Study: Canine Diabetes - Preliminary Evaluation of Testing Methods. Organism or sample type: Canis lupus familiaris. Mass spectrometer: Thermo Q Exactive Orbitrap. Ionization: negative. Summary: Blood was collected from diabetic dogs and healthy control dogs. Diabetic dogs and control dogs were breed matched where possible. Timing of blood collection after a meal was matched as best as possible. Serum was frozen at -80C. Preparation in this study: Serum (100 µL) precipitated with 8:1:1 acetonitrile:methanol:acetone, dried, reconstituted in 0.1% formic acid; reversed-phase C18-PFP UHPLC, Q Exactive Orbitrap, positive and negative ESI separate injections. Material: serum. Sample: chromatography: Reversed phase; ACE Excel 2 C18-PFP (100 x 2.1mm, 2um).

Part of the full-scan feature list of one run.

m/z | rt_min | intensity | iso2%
103.0147 | 6.53 | 1.3e5 | -
183.0410 | 6.53 | 3.9e4 | -
92.0250 | 6.55 | 2.0e5 | -
145.0255 | 6.55 | 4.4e4 | -
161.0456 | 6.56 | 4.3e5 | -
98.0245 | 6.56 | 2.0e5 | -
118.0146 | 6.56 | 1.8e5 | -
129.0307 | 6.56 | 1.0e5 | -
205.0717 | 6.56 | 7.6e4 | -
229.0331 | 6.56 | 6.5e4 | -
136.9324 | 6.56 | 4.6e4 | -
283.0683 | 6.57 | 7.2e4 | -
230.0501 | 6.57 | 4.4e4 | -
303.0833 | 6.59 | 1.2e5 | -
199.9812 | 6.59 | 5.4e4 | -
188.0928 | 6.62 | 1.7e5 | -
131.0350 | 6.62 | 8.2e4 | -
158.0822 | 6.62 | 6.9e4 | -
169.0982 | 6.63 | 1.2e5 | -
198.9363 | 6.63 | 1.2e5 | -
286.0909 | 6.63 | 9.2e4 | -
308.0987 | 6.63 | 9.2e4 | -
142.0873 | 6.63 | 8.8e4 | -
188.0565 | 6.63 | 8.2e4 | -
346.0600 | 6.64 | 3.4e5 | -
205.0718 | 6.64 | 7.7e4 | -
155.9915 | 6.64 | 6.4e4 | -
320.0445 | 6.66 | 2.9e5 | -
219.0775 | 6.67 | 8.3e4 | -
143.0350 | 6.67 | 7.1e4 | -
149.0279 | 6.69 | 1.4e5 | -
281.0890 | 6.69 | 1.3e5 | -
289.0864 | 6.69 | 4.5e4 | -
129.0195 | 6.70 | 4.9e4 | -
250.9689 | 6.70 | 3.9e4 | -
158.0822 | 6.71 | 1.6e5 | -
96.0088 | 6.71 | 9.9e4 | -
88.9665 | 6.71 | 7.3e4 | -
156.0415 | 6.71 | 3.9e4 | -
84.0087 | 6.73 | 3.6e5 | -
327.0944 | 6.73 | 2.4e5 | -
296.0999 | 6.73 | 9.4e4 | -
97.0404 | 6.73 | 7.5e4 | -
159.0411 | 6.73 | 3.8e4 | -
130.0874 | 6.74 | 4.4e5 | -
225.0880 | 6.74 | 2.1e5 | -
99.0197 | 6.74 | 1.4e5 | -
153.0306 | 6.74 | 8.7e4 | -
149.0466 | 6.74 | 4.4e4 | -
89.0750 | 6.74 | 3.7e4 | -
212.0540 | 6.75 | 9.7e4 | -
86.0244 | 6.75 | 7.0e4 | -
286.0562 | 6.75 | 4.9e4 | -
143.0714 | 6.77 | 1.7e5 | -
111.0200 | 6.77 | 1.7e5 | -
168.0665 | 6.77 | 1.2e5 | -
180.0415 | 6.77 | 7.0e4 | -
187.0614 | 6.77 | 4.4e4 | -
198.0520 | 6.77 | 3.9e4 | -
246.9916 | 6.78 | 6.8e4 | -
234.9740 | 6.80 | 4.6e4 | -
235.0723 | 6.81 | 3.6e5 | -
286.9843 | 6.81 | 1.3e5 | -
229.1192 | 6.81 | 1.1e5 | -
217.9889 | 6.81 | 8.5e4 | -
330.9739 | 6.81 | 7.4e4 | -
276.9551 | 6.81 | 4.5e4 | -
248.0232 | 6.82 | 6.7e4 | -
250.9688 | 6.82 | 5.9e4 | -
199.0069 | 6.82 | 5.8e4 | -
150.0309 | 6.82 | 4.7e4 | -
166.0621 | 6.82 | 4.4e4 | -
157.0506 | 6.84 | 2.3e5 | -
290.0341 | 6.84 | 1.7e5 | -
239.1036 | 6.85 | 6.2e4 | -
197.0431 | 6.86 | 2.5e5 | -
182.0459 | 6.86 | 2.3e5 | -
131.0714 | 6.86 | 2.1e5 | -
288.0183 | 6.86 | 1.8e5 | -
230.9967 | 6.86 | 1.3e5 | -
259.0132 | 6.86 | 7.3e4 | -
159.0664 | 6.86 | 6.7e4 | -
187.0142 | 6.86 | 6.0e4 | -
186.0771 | 6.86 | 5.5e4 | -
219.0881 | 6.86 | 5.2e4 | -
265.0304 | 6.86 | 3.9e4 | -
219.0775 | 6.88 | 7.1e4 | -
143.0462 | 6.88 | 6.6e4 | -
287.0385 | 6.88 | 3.8e4 | -
113.0355 | 6.89 | 2.1e5 | -
123.0201 | 6.89 | 1.2e5 | -
291.0184 | 6.89 | 6.5e4 | -
135.0311 | 6.89 | 3.9e4 | -
152.0466 | 6.91 | 1.8e5 | -
127.0514 | 6.91 | 9.4e4 | -
206.0459 | 6.91 | 8.4e4 | -
155.0463 | 6.91 | 7.4e4 | -
97.0404 | 6.91 | 7.1e4 | -
203.0019 | 6.91 | 4.3e4 | -
193.0539 | 6.92 | 8.2e4 | -
